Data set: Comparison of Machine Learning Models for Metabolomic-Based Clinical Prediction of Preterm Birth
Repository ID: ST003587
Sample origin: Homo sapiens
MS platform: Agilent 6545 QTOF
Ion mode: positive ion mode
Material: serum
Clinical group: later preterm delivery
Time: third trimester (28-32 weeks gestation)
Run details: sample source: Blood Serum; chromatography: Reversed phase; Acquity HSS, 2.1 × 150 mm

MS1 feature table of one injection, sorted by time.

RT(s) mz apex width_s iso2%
257 790.830 9.5e2 3 -
257 269.099 7.3e2 5 -
257 109.064 6.6e2 4 -
257 512.902 3.9e3 3 -
257 525.551 3.6e3 3 -
257 245.135 1.7e3 4 -
257 787.821 1.3e3 3 -
258 186.149 3.2e3 3 -
258 169.085 1.6e3 7 -
258 314.216 1.6e3 3 -
258 297.189 1.0e3 3 -
258 418.229 7.5e2 14 -
258 205.084 6.9e2 4 -
258 191.068 3.2e3 3 -
258 208.095 1.7e3 4 -
258 194.115 1.3e3 4 -
258 372.220 1.0e3 8 -
258 513.266 8.9e2 11 -
258 273.130 7.1e2 4 -
258 175.034 4.7e3 8 -
258 256.190 3.7e3 3 -
258 705.392 2.7e3 11 -
258 135.081 1.6e3 3 -
258 177.052 1.2e3 4 -
258 243.120 9.2e2 4 -
259 737.419 3.7e3 19 10
259 238.180 2.7e3 4 -
259 552.314 2.0e3 5 -
259 224.127 1.1e3 4 -
259 922.524 3.9e3 12 12
259 781.445 3.6e3 15 -
259 267.119 1.7e3 4 -
259 400.219 1.3e3 19 -
259 254.174 1.0e3 3 -
259 574.357 7.9e2 5 -
259 215.023 6.3e2 8 -
259 363.198 4.4e3 3 -
259 432.279 1.2e3 3 -
259 712.387 9.3e2 14 -
259 555.313 7.9e2 22 -
260 456.247 1.8e3 4 -
260 275.137 9.2e2 4 -
260 638.300 6.7e2 3 -
260 170.095 6.3e2 5 -
260 176.065 1.6e3 3 -
260 825.469 6.8e2 20 -
260 174.068 4.2e3 3 -
260 196.050 1.6e3 3 -
260 165.102 1.4e3 3 -
261 386.203 1.3e3 4 -
261 125.071 1.2e3 4 -
261 880.503 1.1e3 11 -
261 283.114 1.0e3 15 -
261 377.407 9.9e2 4 -
261 214.105 9.6e2 4 -
261 760.288 7.8e2 3 -
261 263.149 6.9e2 4 -
261 755.311 4.3e3 3 -
261 496.549 2.4e3 3 -
261 763.294 1.5e3 4 -
261 507.195 1.5e3 4 -
261 514.520 7.9e2 4 -
261 380.899 7.3e2 4 -
261 503.876 6.7e2 4 -
261 876.483 4.3e3 5 -
261 779.430 1.7e3 9 -
261 766.302 1.4e3 4 -
261 782.447 1.1e3 18 -
261 774.285 8.6e2 4 -
261 771.276 7.2e2 4 -
261 702.821 6.2e2 4 -
261 777.292 6.2e2 4 -
262 987.556 1.3e3 19 -
262 774.847 1.2e3 3 -
262 756.313 1.1e3 4 -
262 380.648 9.2e2 4 -
262 863.500 6.4e2 14 -
262 411.717 1.4e3 5 -
262 114.092 1.2e3 4 -
262 247.141 1.1e3 3 -
262 514.854 6.9e2 4 -
262 196.094 4.7e3 4 -
262 139.075 2.4e3 7 -
262 890.500 7.6e2 20 -
263 583.310 9.6e2 7 -
263 427.753 9.4e2 11 -
263 274.815 7.8e2 4 -
263 430.747 7.4e2 12 -
263 988.555 6.7e2 17 -
263 166.123 2.1e3 3 -
263 238.101 1.7e3 2 -
263 248.125 1.4e3 3 -
263 161.058 9.5e2 4 -
263 246.022 6.4e2 3 -
264 303.140 2.9e3 8 -
264 419.756 1.5e3 14 -
264 456.258 8.7e2 4 -
264 207.063 1.5e3 20 -
264 293.083 1.4e3 3 -
264 721.388 1.1e3 8 -
264 240.094 8.0e2 5 -
264 235.070 1.6e3 3 -
264 478.309 1.2e3 10 -
264 173.108 7.7e2 5 -
264 438.739 6.4e2 12 -
265 377.175 1.2e3 3 -
265 506.277 1.1e3 13 -
265 620.340 9.8e2 17 -
265 401.731 7.4e2 3 -
265 477.306 5.0e3 7 -
265 505.871 1.9e3 3 -
265 750.320 1.4e3 3 -
265 816.460 1.4e3 16 -
266 609.789 1.5e3 4 -
266 493.222 1.0e3 4 -
266 303.166 9.4e2 14 -
266 109.101 9.1e2 5 -
266 760.835 8.0e2 4 -
266 111.117 4.7e3 3 -
266 225.073 2.4e3 6 -
266 238.111 1.1e3 3 -
266 169.120 1.1e3 3 -
266 183.101 1.5e3 4 -
266 663.382 1.2e3 10 -
266 231.090 8.3e2 4 -
266 666.381 8.2e2 18 -
266 69.070 8.2e2 3 -
267 497.774 8.8e2 9 -
267 232.043 8.3e2 4 -
267 475.290 1.8e3 12 -
267 486.281 1.2e3 11 -
267 760.334 9.8e2 4 -
267 991.570 7.0e2 14 -
267 171.099 1.9e3 4 -
267 746.419 1.8e3 5 -
268 275.136 3.8e3 4 -
268 193.084 2.6e3 5 -
268 191.068 2.0e3 4 -
268 649.368 6.6e2 10 -
268 242.150 6.5e2 3 -
268 764.437 2.5e3 17 -
268 892.512 2.2e3 14 -
268 506.778 6.5e2 13 -
268 936.536 6.2e2 15 -
268 514.306 2.0e3 10 -
268 207.099 1.6e3 7 -
268 258.131 1.5e3 9 -
268 475.792 1.1e3 11 -
268 285.130 1.0e3 4 -
268 539.556 6.8e2 3 -
268 257.099 2.7e3 4 -
268 808.830 1.5e3 3 -
268 494.275 9.8e2 10 -
268 505.271 9.4e2 12 -
268 251.088 8.0e2 5 -
268 433.279 6.5e2 5 -
269 254.174 1.1e3 4 -
269 476.301 1.0e3 4 -
269 155.107 8.4e2 4 -
269 875.505 2.1e3 14 -
269 126.091 9.6e2 4 -
269 179.067 1.3e3 5 -
270 407.224 2.2e3 4 -
270 341.216 1.5e3 3 -
270 893.515 9.6e2 18 -
270 190.085 7.9e2 3 -
270 498.232 7.1e2 3 -
270 101.060 7.1e2 6 -
270 874.503 4.6e3 15 -
270 185.128 1.4e3 3 -
270 553.810 6.7e2 10 -
270 174.128 4.5e3 7 -
270 848.487 2.2e3 20 -
270 175.074 2.0e3 3 -
270 344.193 1.5e3 4 -
270 483.286 1.1e3 8 -
270 694.379 7.3e2 10 -
271 511.287 1.4e3 20 -
271 258.242 1.3e3 4 -
271 541.815 1.1e3 11 -
271 398.751 6.8e2 3 -
271 186.112 8.5e2 3 -
271 774.449 7.2e2 14 -
272 608.340 2.3e3 19 -
272 552.806 1.5e3 11 -
272 227.088 8.2e2 12 -
272 260.154 7.9e2 10 -
272 566.330 4.9e3 11 -
272 561.811 1.5e3 12 -
272 476.268 7.0e2 13 -
272 192.099 2.9e3 3 -
272 927.528 9.2e2 12 -
272 560.805 8.4e2 11 -
272 777.448 7.5e2 21 -
272 191.029 6.2e2 3 -
273 229.105 3.2e3 4 -
273 959.555 1.5e3 21 -
273 129.091 9.0e2 5 -
273 289.159 7.0e2 3 -
273 530.824 1.7e3 11 -
273 857.486 1.1e3 10 26
273 609.343 8.2e2 23 -
273 568.319 6.2e2 11 -
273 166.086 1.7e3 3 -
273 617.345 1.4e3 13 -
273 120.081 9.1e2 4 -
273 714.864 8.1e2 7 -
274 985.570 2.7e3 16 -
274 269.098 1.9e3 3 -
274 210.110 1.4e3 3 -
274 731.408 9.7e2 15 -
274 301.151 9.7e2 3 -
274 111.080 7.7e2 8 -
274 386.204 4.2e3 3 -
274 248.125 2.4e3 3 -
274 253.140 1.3e3 4 -
274 857.434 6.9e2 8 -
274 695.332 6.3e2 5 -
274 588.374 4.8e3 4 -
274 294.691 1.9e3 4 -
274 313.663 1.2e3 4 -
274 531.325 1.2e3 11 -
274 714.529 1.2e3 7 -
274 608.842 1.2e3 13 -
274 714.363 9.9e2 7 -
274 857.233 8.8e2 6 -
274 960.556 8.1e2 24 -
274 549.808 7.6e2 12 -
275 567.329 1.7e3 10 -
275 224.127 1.5e3 4 -
275 857.031 6.7e2 7 -
275 612.598 6.5e2 8 -
275 123.081 2.2e3 6 -
275 358.209 1.7e3 5 -
275 217.143 1.3e3 3 -
275 616.341 8.5e2 19 -
275 125.095 6.2e2 5 -
276 196.096 1.0e3 4 -
276 605.341 7.6e2 13 -
276 283.164 7.5e2 8 -
276 206.079 6.8e2 5 -
276 225.110 3.2e3 9 -
276 347.166 2.1e3 7 -
276 273.130 1.4e3 8 -
276 539.323 7.2e2 13 -
276 199.131 2.1e3 4 -
276 237.159 1.1e3 3 -
276 212.071 9.6e2 3 -
277 138.062 9.7e2 4 -
277 842.476 7.3e2 16 -
277 481.276 9.3e2 4 -
277 128.107 3.9e3 3 -
277 150.089 3.1e3 4 -
277 402.235 2.5e3 4 -
277 239.070 2.4e3 4 -
277 174.092 1.7e3 3 -
277 58.065 1.7e3 3 -
277 337.211 7.1e2 4 -
278 930.547 2.9e3 12 -
278 104.044 2.1e3 4 -
278 586.358 1.4e3 13 -
278 143.061 8.0e2 3 -
278 245.086 7.4e2 3 -
278 118.051 6.8e2 4 -
278 211.143 1.7e3 4 -
278 265.104 1.5e3 6 -
278 795.605 7.0e2 6 -
278 968.554 6.3e2 12 -
278 97.065 1.2e3 4 -
278 475.324 1.1e3 4 -
278 221.078 7.8e2 5 -
278 252.159 6.4e2 4 -
278 597.850 6.3e2 12 -
279 451.250 1.3e3 4 -
279 137.096 8.2e2 5 -
279 663.005 7.1e2 4 -
279 527.315 6.3e2 24 -
279 663.874 1.3e3 12 -
279 673.380 9.9e2 13 -
279 135.081 8.3e2 6 -
279 139.075 1.3e3 4 -
279 795.405 9.8e2 7 -
280 469.277 1.3e3 6 -
280 652.882 8.4e2 10 -
280 212.098 7.0e2 5 -
280 805.449 6.5e2 14 -
280 641.892 1.4e3 10 -
280 385.242 1.1e3 3 -
280 205.044 6.3e2 3 -
280 183.063 1.6e3 4 -
280 795.203 7.8e2 6 -
280 243.113 7.3e2 3 -
281 233.114 2.1e3 3 -
281 625.374 2.6e3 12 -
281 720.412 1.0e3 18 -
281 671.874 8.8e2 12 -
281 279.119 6.7e2 7 -
282 286.237 3.6e3 3 -
282 719.408 2.2e3 18 -
282 672.879 1.2e3 14 -
282 471.194 1.2e3 4 -
282 369.198 8.9e2 10 -
282 143.036 8.6e2 4 -
282 664.878 6.8e2 12 -
282 350.224 2.0e3 12 -
282 728.413 1.8e3 11 -
282 775.445 1.6e3 12 -
282 169.086 1.5e3 3 -
282 678.396 1.5e3 17 -
282 261.156 1.4e3 3 -
282 622.355 1.1e3 22 -
282 531.801 8.1e2 12 -
282 806.461 7.9e2 13 -
282 291.080 6.6e2 3 -
282 217.143 2.4e3 3 -
282 163.549 1.8e3 3 -
282 699.441 1.7e3 10 -
282 283.151 1.6e3 6 -
282 143.117 1.0e3 3 -
282 127.074 9.0e2 5 -
282 137.054 7.7e2 3 -
282 289.101 7.5e2 3 -
282 189.053 6.5e2 4 -
282 213.073 6.3e2 4 -
283 386.204 4.3e3 3 -
283 471.736 1.8e3 3 -
283 250.143 1.6e3 3 -
283 672.376 7.9e2 13 -
283 783.444 7.5e2 13 -
283 615.345 6.8e2 19 -
283 728.915 1.3e3 10 -
283 727.409 1.0e3 10 -
283 238.180 1.3e3 4 -
283 211.130 1.3e3 4 -
283 314.809 1.0e3 4 -
283 223.110 1.0e3 3 -
283 335.135 8.5e2 3 -
284 120.081 2.6e3 3 -
284 783.947 1.5e3 12 -
284 904.466 1.4e3 4 -
284 774.943 1.3e3 11 -
284 194.115 2.4e3 13 -
284 733.424 8.6e2 25 -
284 726.415 7.5e2 17 -
284 716.410 7.1e2 12 -
284 502.309 6.5e2 12 -
284 219.099 1.6e3 4 -
284 697.425 1.0e3 12 -
284 701.789 9.5e2 3 -
284 805.961 7.1e2 12 -
284 216.099 6.9e2 3 -
284 690.797 6.7e2 4 -
284 752.958 6.6e2 11 -
285 597.765 9.1e2 4 -
285 265.121 8.5e2 3 -
285 777.836 7.8e2 4 -
285 454.240 7.6e2 5 -
285 784.449 1.3e3 12 -
285 406.260 8.5e2 11 -
285 608.757 8.0e2 3 -
285 411.495 6.3e2 3 -
285 830.477 1.7e3 15 -
285 279.096 1.3e3 4 -
285 698.410 9.3e2 2 -
285 781.950 6.9e2 14 -
285 734.424 6.4e2 25 -
285 289.160 6.2e2 6 -
286 677.398 3.8e3 12 -
286 168.138 1.6e3 3 -
286 587.337 8.9e2 12 -
286 251.125 3.2e3 10 -
286 592.345 1.4e3 13 -
286 789.464 1.2e3 17 -
286 782.943 8.9e2 11 -
286 810.504 6.5e2 13 -
286 424.732 6.3e2 12 -
286 405.759 1.8e3 12 -
286 253.140 1.8e3 7 -
286 839.481 1.5e3 11 -
286 495.275 6.8e2 3 -
287 792.400 1.2e3 4 -
287 218.115 1.0e3 3 -
287 427.741 7.4e2 12 -
287 791.598 6.4e2 4 -
287 790.954 6.4e2 14 -
287 846.506 4.8e3 18 -
287 251.175 4.7e3 3 -
287 239.089 4.4e3 3 -
287 791.798 1.8e3 3 -
287 414.235 1.2e3 19 -
287 126.593 1.0e3 3 -
287 416.750 9.8e2 10 -
287 329.156 8.9e2 5 -
287 989.745 6.8e2 5 -
287 698.905 6.7e2 12 -
287 209.114 3.3e3 4 -
287 791.999 2.0e3 4 -
287 121.088 1.7e3 3 -
287 792.199 1.7e3 4 -
287 830.978 1.2e3 12 -
